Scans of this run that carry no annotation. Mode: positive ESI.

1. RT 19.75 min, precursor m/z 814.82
298.2975:5.7
333.0938:14.9
394.4714:9.4
438.4122:22.3
495.2011:5.6
574.8093:29.3
602.6141:12.1
612.4495:8.2
687.1667:3.6
751.4766:37.7
754.3334:2.5
768.2537:17.7
777.5463:56.3
778.3244:23.6
778.9376:63.7
782.9167:3.9
796.0857:100.0
797.0280:86.8

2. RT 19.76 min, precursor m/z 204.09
125.8548:49.9
137.8559:6.6
143.9786:5.4
158.0420:2.6
162.1163:3.0
167.9467:30.2
176.0508:7.5
185.9797:100.0
189.0369:5.0

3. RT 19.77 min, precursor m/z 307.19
133.1300:2.6
173.1413:2.3
175.1033:3.0
179.0671:3.4
195.0462:14.0
205.0574:3.4
215.0722:4.6
219.1589:14.5
221.0220:8.1
225.0141:3.4
229.1749:4.7
231.1297:4.3
233.0154:2.5
235.0212:3.3
243.2856:5.0
245.1671:2.3
246.1876:2.3
247.1989:7.1
248.0375:4.7
249.1469:6.3
251.1380:5.5
257.2571:2.2
260.2104:2.3
261.1976:15.1
262.2163:3.4
263.2451:6.1
265.2669:3.5
271.1744:12.2
275.1283:2.9
279.1942:7.9
288.1512:6.8
289.1328:100.0
290.0441:11.2

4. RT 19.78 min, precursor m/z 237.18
95.0156:2.1
107.1318:2.5
111.0428:4.4
118.9302:2.8
123.1465:2.2
135.0498:4.5
140.9678:2.6
149.1670:3.9
151.0406:3.6
159.1065:2.1
160.9677:3.8
167.0573:38.5
177.0578:11.8
178.0636:4.9
179.1333:7.8
181.0682:6.8
191.1141:24.7
192.1194:6.6
193.1475:7.7
195.1399:11.3
196.0431:6.7
201.1070:8.8
205.2177:6.4
208.0463:2.8
209.1340:8.3
219.1070:100.0
220.0525:9.0

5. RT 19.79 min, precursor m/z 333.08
189.1439:3.7
191.2213:4.0
227.2490:3.5
231.1216:3.8
233.2373:4.5
241.0489:4.0
255.0049:4.9
258.9823:3.8
271.1798:11.7
273.1109:7.7
275.2260:4.0
279.0756:4.0
287.2160:16.9
291.0753:4.9
297.1425:23.7
305.1389:10.3
314.1695:11.3
315.0922:100.0

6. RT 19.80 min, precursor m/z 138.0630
68.9978:3.0
94.9688:5.8
95.9371:100.0
96.9680:61.5
109.9439:32.6
120.1040:22.2
120.9541:14.0

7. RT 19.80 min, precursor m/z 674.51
291.2489:6.1
293.2695:4.9
309.1379:9.6
344.1472:5.0
367.7233:6.6
380.7491:10.8
403.1301:7.4
406.7412:11.5
425.4830:5.3
455.3600:8.6
464.9701:10.1
474.2055:5.0
488.3173:4.7
494.6851:7.2
501.6867:6.8
504.2443:7.8
518.5649:6.7
541.4165:7.8
546.2153:13.4
548.3138:4.9
588.3188:13.1
594.3884:5.3
595.2299:9.4
602.3672:5.2
612.4335:6.0
628.1090:12.9
630.2615:23.7
631.1888:8.8
636.3254:14.1
637.5964:13.5
638.1227:4.7
639.0482:28.5
652.8430:4.7
656.1645:57.0
657.0416:100.0
665.4109:8.0

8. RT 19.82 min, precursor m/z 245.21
133.1659:2.4
157.1635:3.5
159.0749:2.8
160.9572:5.5
165.0554:2.9
169.2156:3.1
185.2356:4.2
187.0746:4.2
189.1647:3.6
196.9955:3.3
199.1148:11.4
199.9098:3.7
201.0621:5.1
202.0614:2.2
203.1032:14.5
206.9694:2.9
209.1808:4.3
213.1044:3.6
215.0501:2.3
217.1917:17.5
224.7554:2.9
227.0697:100.0
227.9331:4.3
230.0285:2.3
231.2270:2.7

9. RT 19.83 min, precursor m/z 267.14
152.9829:15.0
168.9891:2.1
178.9723:2.6
180.9454:11.5
187.2143:2.9
193.1287:8.5
203.0913:2.9
207.1274:5.4
211.0357:4.2
213.1914:2.6
221.0701:55.3
223.0841:2.6
225.1068:3.7
231.0054:6.9
239.1305:4.5
249.1130:100.0
250.0547:2.8

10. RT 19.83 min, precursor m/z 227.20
108.9952:3.3
113.1190:2.4
129.0298:2.0
135.0673:2.4
142.9324:3.9
149.1733:2.2
152.8804:2.0
156.9647:4.7
163.1550:2.1
167.1505:3.7
170.9670:6.5
181.0709:6.7
183.0550:2.5
185.0468:7.0
191.1206:29.6
199.1576:9.3
209.0180:100.0
210.0437:2.6

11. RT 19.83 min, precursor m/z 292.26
124.0849:2.8
165.1521:2.4
173.0625:4.5
177.9709:3.1
192.8847:5.1
194.1287:2.9
204.2195:2.0
219.1241:100.0
220.0225:2.6
222.1234:2.2
228.1426:2.3
228.8825:2.4
230.2680:2.1
232.0693:11.1
233.0136:3.8
234.2017:3.8
236.0170:4.1
237.9627:3.8
246.0877:10.7
247.1197:9.2
247.9260:4.3
249.2415:4.0
250.0862:7.7
251.0614:6.6
256.2638:9.3
263.1310:2.2
264.1500:2.4
265.1043:9.4
274.0885:71.0
275.0240:26.7
276.9812:2.6
277.9499:2.8

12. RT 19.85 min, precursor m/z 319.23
173.1017:2.4
189.0721:4.1
192.9751:2.7
195.1135:3.1
202.9646:2.2
205.0159:3.4
223.0761:2.5
227.1332:2.8
231.0887:4.2
241.1948:6.7
245.0343:2.4
257.1497:2.6
259.0663:6.4
261.1469:2.3
263.1600:2.5
265.2148:3.7
273.0076:16.6
275.1767:3.3
277.0037:4.6
283.1572:16.4
291.2486:5.8
301.1054:100.0
302.0672:4.6

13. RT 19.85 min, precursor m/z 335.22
207.0763:4.0
208.9382:2.2
219.0055:2.6
243.1297:3.7
253.3146:4.5
258.9990:2.7
261.1122:3.4
271.2173:5.3
273.2182:3.3
275.0648:5.0
276.2374:2.5
279.1809:13.2
289.1552:17.3
291.2053:3.7
293.2213:2.6
299.0902:21.1
307.2657:3.5
317.1229:100.0
318.0925:4.5

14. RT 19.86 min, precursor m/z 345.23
172.9507:2.5
193.1361:2.1
203.0322:2.2
217.0082:3.9
218.0176:4.9
249.0834:2.3
271.2107:2.9
281.1273:2.4
285.2335:6.0
287.2314:2.2
291.1315:2.1
299.0972:10.9
301.2459:3.3
302.0622:2.4
309.1393:42.1
313.1147:5.8
317.1212:2.4
327.0857:100.0

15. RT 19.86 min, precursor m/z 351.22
133.1625:2.1
205.1101:4.4
211.1122:3.2
218.9535:4.1
223.1144:3.8
224.1109:2.4
252.9247:2.3
259.2741:2.7
263.0776:3.3
265.1859:2.3
273.0770:2.1
277.1253:3.1
287.1662:5.6
289.0060:3.8
291.0240:5.6
293.0549:4.2
297.1248:5.7
305.0580:16.4
306.0919:5.3
307.0634:4.7
314.6593:2.2
315.2560:15.8
316.2110:2.1
319.2738:2.2
321.1150:5.1
323.2130:4.9
332.3615:4.7
333.1168:100.0
334.1369:6.9

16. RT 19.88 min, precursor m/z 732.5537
381.1486:22.8
407.2255:6.4
413.4634:23.8
440.1235:6.9
460.4508:15.4
478.5320:25.5
486.0000:3.2
497.2413:14.8
505.4473:14.2
509.0372:7.1
518.1252:12.4
519.0411:9.7
547.3334:3.0
555.3596:5.1
567.3313:15.2
588.2532:7.9
604.2535:8.2
636.5601:43.4
641.1548:15.4
654.1926:5.3
660.8635:9.0
669.3154:51.7
670.3515:9.1
674.3781:27.9
687.7236:28.0
688.5768:13.8
696.3334:3.6
697.2902:55.1
701.6477:28.9
708.0617:36.0
709.4119:26.9
714.0895:100.0
714.7391:36.4

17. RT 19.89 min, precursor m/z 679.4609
290.0865:11.2
292.3190:12.0
302.2392:8.7
314.1584:7.4
359.9133:7.8
366.3777:16.4
389.4718:8.4
392.0169:11.6
435.2679:7.4
440.9858:8.0
445.2341:9.5
505.2750:27.1
518.3993:19.4
521.2824:15.4
537.2375:45.9
557.9494:15.7
562.9285:8.2
604.4921:7.5
616.3705:9.6
617.2637:16.1
619.2578:31.9
624.0466:10.2
634.4304:9.0
635.5594:7.9
636.1121:35.2
645.2742:15.3
648.0483:16.2
651.6066:8.6
661.5245:14.6
662.1888:100.0
663.2616:24.9

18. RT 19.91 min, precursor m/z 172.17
59.8911:2.4
89.0308:6.5
90.0083:4.2
112.0908:3.4
113.0550:2.0
115.9864:36.2
126.1708:2.2
130.0659:100.0
130.9039:4.0
154.0227:10.2
157.0660:2.5

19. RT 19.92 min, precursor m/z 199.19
67.0716:2.4
69.0201:3.0
71.9141:4.7
74.0699:2.7
81.0426:11.5
81.9596:4.1
83.0643:18.9
83.9086:11.0
85.0484:4.1
93.0503:3.6
96.0779:10.4
97.0446:8.8
98.0732:16.2
101.0460:6.7
107.9160:15.7
110.8749:6.5
113.9348:6.6
117.0168:2.9
125.1554:10.8
126.1578:4.4
129.1337:7.5
135.0057:2.7
139.1261:3.8
140.0241:5.5
141.0765:3.7
143.0179:8.3
152.9738:12.5
157.0491:20.5
158.0502:10.0
166.1578:2.8
167.9285:2.9
171.1284:25.2
181.0229:100.0
182.0138:20.3
183.1024:2.6
184.0630:8.7

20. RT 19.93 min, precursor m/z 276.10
122.9112:2.8
127.8504:2.6
138.1793:3.1
148.0470:3.0
160.2070:3.4
173.0874:3.5
174.0759:3.6
176.0791:3.7
178.0940:7.0
183.9740:3.2
186.0927:6.0
191.1140:3.2
201.1422:5.2
201.9762:3.8
214.2619:2.4
215.2419:2.5
216.1971:7.9
217.1932:3.0
217.9864:5.5
230.0762:14.6
231.1266:6.3
232.2348:5.2
233.2190:5.2
234.1618:8.6
235.1393:3.7
238.9230:2.4
240.0825:7.7
242.1752:4.4
243.8630:5.3
248.1127:6.2
257.2633:9.5
258.0436:100.0
259.1271:13.1
261.1845:2.8
267.0599:2.4
274.1629:2.9

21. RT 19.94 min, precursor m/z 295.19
123.1078:2.3
139.0146:3.8
171.1041:2.1
191.1726:2.0
195.2085:4.8
207.1532:2.5
209.1404:4.6
219.2388:3.3
221.0303:62.4
225.0737:3.5
231.0762:4.4
235.0953:9.3
236.1007:3.7
237.1417:10.2
239.0390:46.6
241.0374:2.9
249.0876:29.2
250.0600:3.7
251.1903:4.3
259.1555:14.3
262.9612:6.6
267.2076:11.6
268.2661:2.6
277.0370:100.0
277.9993:14.9

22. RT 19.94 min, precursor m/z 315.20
159.1320:2.3
163.0890:2.8
168.8905:2.3
173.1796:3.8
185.1381:2.3
187.1510:3.1
188.0599:6.5
209.0475:4.0
213.1938:5.4
215.2149:4.4
221.1241:2.3
241.1553:8.8
242.9428:2.6
247.1588:4.3
251.2094:8.4
253.1552:2.7
255.0868:13.3
256.2000:2.2
257.2736:7.1
259.0779:5.8
261.0203:2.0
269.2061:24.2
271.1022:7.0
273.0847:3.8
279.2803:13.2
283.0597:4.2
287.2193:8.0
297.0947:100.0
298.2708:8.3
300.2446:2.0

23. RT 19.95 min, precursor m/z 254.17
87.9900:8.3
102.0896:4.6
125.0557:7.0
130.0765:8.6
145.1698:7.7
146.0982:4.5
147.1700:13.3
148.0204:31.3
152.0981:4.9
153.1429:4.1
154.1888:4.5
164.0959:5.7
166.0632:7.3
168.2170:4.3
170.0968:5.6
179.0506:4.7
180.0719:9.8
181.0435:35.1
182.0814:42.8
190.0109:4.8
194.1615:7.8
196.9841:13.8
198.1125:6.6
202.0839:12.3
203.1879:8.7
204.0961:18.6
208.1652:8.4
208.9466:5.1
209.9315:5.2
212.0254:12.1
218.0703:6.2
219.7795:4.8
226.1380:7.2
234.9864:8.1
236.0791:100.0
237.0132:19.0

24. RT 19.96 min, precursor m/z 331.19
149.1310:2.1
165.1850:2.1
177.0531:2.3
193.1241:2.7
244.9543:2.7
251.1526:3.0
253.0779:2.1
257.2309:2.6
267.1216:6.2
271.1432:7.7
275.1796:2.3
277.1667:5.6
285.1462:10.4
286.9222:2.8
289.1874:3.0
295.1424:14.4
303.0427:4.2
312.1215:3.0
313.0239:100.0
314.3154:2.3

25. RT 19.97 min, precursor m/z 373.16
188.0588:2.1
227.0375:2.5
246.0301:3.1
261.1721:4.4
271.2277:3.4
299.2931:2.4
303.0793:12.6
309.2061:2.6
311.2765:4.7
313.1836:4.4
323.1662:14.3
327.1263:6.5
330.0988:2.0
337.2291:10.7
340.2460:2.2
341.0399:21.9
345.1936:4.8
354.1635:8.3
355.0526:100.0
356.1658:3.1

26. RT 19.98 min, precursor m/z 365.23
209.2461:2.0
211.2429:2.1
219.1299:4.7
221.2103:2.5
237.0272:2.2
249.2527:6.3
263.2813:2.2
265.2629:3.6
267.2594:2.9
285.2195:5.5
287.2913:3.6
289.2041:3.3
291.1606:5.7
301.2514:3.0
303.0537:3.7
304.2023:2.4
305.1319:5.4
307.1790:2.1
317.0062:3.0
319.1360:16.3
321.1045:2.5
322.8213:2.9
327.2341:2.1
329.1056:24.2
333.2548:2.4
346.2577:7.7
347.0430:100.0
348.3051:10.4
356.1071:3.7

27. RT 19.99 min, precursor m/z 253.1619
106.9954:5.5
116.9972:4.9
119.0371:7.4
121.0419:8.7
124.9352:11.6
132.9317:5.1
134.9884:6.7
137.0605:9.0
139.1061:5.2
144.9304:5.0
147.0377:49.1
149.1370:6.8
151.0444:11.4
153.0832:6.4
159.1764:8.8
161.0445:6.6
163.0841:12.3
165.0051:8.9
167.0368:4.5
173.1517:7.8
177.1587:9.1
178.9987:25.4
181.0027:100.0
183.1452:8.3
193.0051:8.4
195.0291:5.3
197.0520:17.2
201.1071:12.4
203.1283:40.2
206.9899:19.8
211.0641:10.4
217.1333:9.0
219.0775:6.6
221.0065:13.6
225.0511:41.6
235.0406:98.2

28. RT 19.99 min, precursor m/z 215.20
97.0019:2.7
109.0578:4.0
122.8759:2.9
126.0684:2.7
127.1104:2.1
155.0465:3.0
156.0403:3.1
159.0546:5.7
169.1192:3.2
173.1521:7.5
174.1428:2.1
175.1502:2.2
179.1005:16.4
183.1781:4.8
187.1144:7.6
197.0767:100.0
198.1954:4.6

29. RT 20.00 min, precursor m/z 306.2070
166.0506:2.1
173.2094:2.5
174.0793:14.4
185.0759:2.2
190.9404:2.6
192.2387:9.7
204.1550:2.2
215.0103:2.9
216.0293:3.0
216.8663:3.0
220.1721:2.2
226.1848:2.0
230.1211:7.3
232.1928:3.2
244.0829:3.9
246.1232:11.6
247.8317:2.7
252.1177:2.2
260.0999:22.9
261.0742:6.9
262.1883:7.1
264.1766:2.2
270.1142:7.8
274.2730:3.2
278.2203:3.4
285.8779:2.2
287.1073:2.8
288.0916:100.0
289.0466:36.0

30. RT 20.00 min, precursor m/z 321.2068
181.0174:2.5
190.9308:2.2
193.1860:2.7
201.0925:2.4
247.0905:2.9
251.1577:2.4
257.1317:4.7
259.0287:2.5
261.1355:7.5
263.0438:2.9
265.2532:3.1
267.1443:3.6
275.1125:12.2
277.1229:8.2
279.6907:3.1
285.0933:11.1
289.0241:5.0
291.2348:4.3
293.1760:5.5
303.1322:100.0
304.0668:4.3

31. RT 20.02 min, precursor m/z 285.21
137.0179:2.4
169.1205:2.7
182.0857:2.2
185.1016:2.1
192.9843:2.4
195.2062:6.6
197.1095:2.1
199.2315:2.6
201.0799:3.2
204.9047:2.5
213.0558:3.4
215.1802:3.1
220.9210:3.5
225.1856:9.2
225.9510:2.5
227.1053:5.8
228.9953:3.7
231.0557:2.3
239.1380:16.1
240.1220:4.8
241.0027:4.2
242.1882:2.6
243.0435:8.6
249.0799:14.0
253.0676:6.1
257.0665:13.4
264.7225:4.1
267.0309:100.0
267.9822:4.5
270.3374:2.1

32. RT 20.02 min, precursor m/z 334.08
134.0761:2.5
144.9752:2.7
174.1329:3.5
202.1601:2.3
205.2218:2.9
211.0185:4.1
223.2207:3.7
231.2258:3.9
232.0129:5.0
234.0550:5.9
242.2526:2.2
257.1368:2.3
259.0975:3.1
260.2239:3.5
264.0833:3.9
271.1494:4.9
272.1677:5.9
273.0015:5.1
275.1061:4.1
279.8837:2.6
285.0504:3.0
287.1304:11.9
288.1292:16.8
289.0782:18.1
290.2921:4.5
291.1864:3.6
292.0934:5.0
297.1937:8.3
298.0529:8.0
302.2605:7.2
305.0175:4.3
305.9269:3.6
315.1060:54.0
316.0847:100.0
316.9540:11.6
324.8689:4.6

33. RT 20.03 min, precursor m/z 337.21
213.1224:2.1
215.1615:4.5
233.1873:9.0
237.1822:2.8
239.2664:2.5
251.2504:6.1
261.1946:2.2
265.2058:17.0
273.1892:3.2
277.0822:6.0
278.2879:2.7
283.1342:34.3
291.2188:12.3
292.0951:2.7
293.1368:2.4
295.2015:4.1
301.2408:18.7
305.0228:4.5
309.0085:4.2
319.1562:100.0
320.1667:6.7

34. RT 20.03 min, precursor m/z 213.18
66.8989:4.8
79.1142:6.3
80.9423:27.4
88.0424:5.8
93.0929:8.5
94.8985:72.8
96.9053:9.1
98.9459:9.0
106.8967:10.9
108.9734:24.6
110.9872:2.8
112.9986:14.5
121.0638:37.9
123.1082:5.1
127.0480:2.7
131.0376:3.1
134.8518:36.5
136.9815:4.6
138.1812:3.4
143.0706:4.1
149.1013:11.5
151.1223:4.0
152.9744:5.8
154.0340:6.3
167.1562:14.1
167.9958:11.0
169.0683:13.8
171.1793:12.2
172.0794:4.6
177.0737:63.7
181.0165:16.3
185.1119:13.1
195.0557:100.0
196.0722:10.2
198.0303:10.2
200.9079:3.5

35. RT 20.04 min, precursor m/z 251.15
109.0146:3.5
121.1186:5.2
123.1073:3.4
145.1607:9.4
147.0454:8.0
148.9888:6.6
159.0379:17.4
163.0837:11.3
164.9807:9.0
167.0433:6.4
173.0649:6.9
175.0820:6.4
177.0215:10.9
179.0401:24.7
181.1272:6.9
187.1809:5.8
189.1044:20.3
191.0259:74.4
192.0766:3.6
193.1446:6.4
195.1556:6.5
199.1425:4.5
200.1009:19.4
201.0781:40.7
202.0158:6.4
203.1442:11.9
204.1905:5.6
205.0255:59.4
207.1499:6.4
209.1074:9.6
215.1125:13.0
219.0924:8.7
223.1570:6.2
232.1351:10.9
233.0497:100.0
234.0681:7.5

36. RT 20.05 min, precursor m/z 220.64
111.0037:3.4
124.0775:5.7
146.0299:6.9
147.0866:7.1
149.0743:4.3
151.0150:6.0
152.0975:4.0
154.1987:3.8
159.0875:5.5
160.1108:12.7
161.0424:22.6
162.1599:9.8
163.0658:4.4
165.0607:11.2
166.1934:3.5
167.0138:6.1
170.1320:8.1
174.1271:13.5
175.1966:22.4
176.0322:11.0
177.0898:27.5
178.0812:20.0
179.0090:34.7
185.1744:13.9
188.0865:4.8
189.0773:7.6
190.9540:4.2
192.0093:40.6
193.1189:23.3
194.1774:7.7
199.9301:3.4
202.0496:100.0
203.0976:88.8
204.1991:13.5
205.1556:7.3
206.2286:5.9

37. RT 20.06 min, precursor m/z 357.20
159.0779:3.7
185.0003:2.8
197.2078:4.0
213.8883:2.6
227.2396:4.7
230.2325:4.2
235.1341:2.5
241.2171:3.0
243.1684:4.1
245.1780:3.4
251.1646:5.9
255.1014:3.1
267.2169:3.6
271.1148:3.4
272.1972:2.8
293.1942:2.8
294.3093:3.3
296.0401:2.7
297.2951:15.8
298.1448:3.6
299.1120:7.9
301.8664:2.7
309.2823:2.7
311.0915:21.2
312.1283:6.7
313.2258:16.4
314.1100:3.9
315.0941:4.7
321.1067:19.0
322.3716:3.5
325.2999:3.1
329.2009:7.9
330.2712:3.8
338.3903:14.6
339.1553:100.0
340.1425:13.6

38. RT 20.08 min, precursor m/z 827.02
249.2819:10.4
287.0256:21.2
343.2428:22.4
348.9530:29.3
388.9999:38.2
431.3333:5.6
477.0000:8.2
493.8761:25.8
514.5833:5.5
575.5000:7.0
579.0467:17.2
582.8984:28.1
641.4173:46.4
654.3607:20.6
685.4560:21.3
698.6157:100.0
699.1443:48.0
709.3510:46.1
711.9532:31.3
718.7325:26.0
738.1667:6.4
744.9807:81.4
746.3346:18.6
762.8990:51.8
765.0448:65.1
765.5466:20.5
771.6993:35.1
780.3342:17.7
782.9487:31.1
783.7845:36.7
788.3350:29.9
791.1184:28.1
797.1266:18.6
808.0468:63.5
808.9995:28.4
809.7770:86.1

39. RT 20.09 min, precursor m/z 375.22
201.0927:2.8
232.8691:3.4
247.1916:4.8
248.1546:3.1
250.9496:2.9
259.2077:2.2
262.2028:3.0
268.9737:2.8
270.3008:2.3
271.1459:2.6
276.2039:2.8
277.1858:3.6
279.1890:4.3
286.1903:3.0
293.1973:3.4
297.1105:4.0
301.3168:4.1
311.2420:6.4
315.0820:8.0
315.9447:2.4
317.2838:3.0
318.9579:2.3
328.3037:5.3
329.2062:14.7
330.1317:3.7
331.1853:8.9
332.2658:2.1
333.0500:3.3
338.3137:3.4
339.2173:20.8
343.3882:3.6
345.2874:3.2
347.2059:5.8
356.2435:17.6
357.1140:100.0
358.1523:6.9

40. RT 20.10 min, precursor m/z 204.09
125.9099:55.6
137.9740:7.5
144.0251:5.4
158.1585:3.2
159.9958:3.0
162.0311:4.7
162.9724:2.8
167.9741:30.4
176.0748:9.6
185.9702:100.0
187.1400:2.7

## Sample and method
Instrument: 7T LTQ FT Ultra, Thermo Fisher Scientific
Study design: Dissolved organic matter in reef seawater was profiled to test how sponge metabolism changes its composition. Seawater entering (inhalant) and exiting (exhalent) two Caribbean sponge species was compared with off reef seawater.
Method: reverse phase LC, positive ESI, FT-ICR
Run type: pooled QC
Study: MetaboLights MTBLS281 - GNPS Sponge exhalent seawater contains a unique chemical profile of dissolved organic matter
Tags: Coral reef sea water
Accession: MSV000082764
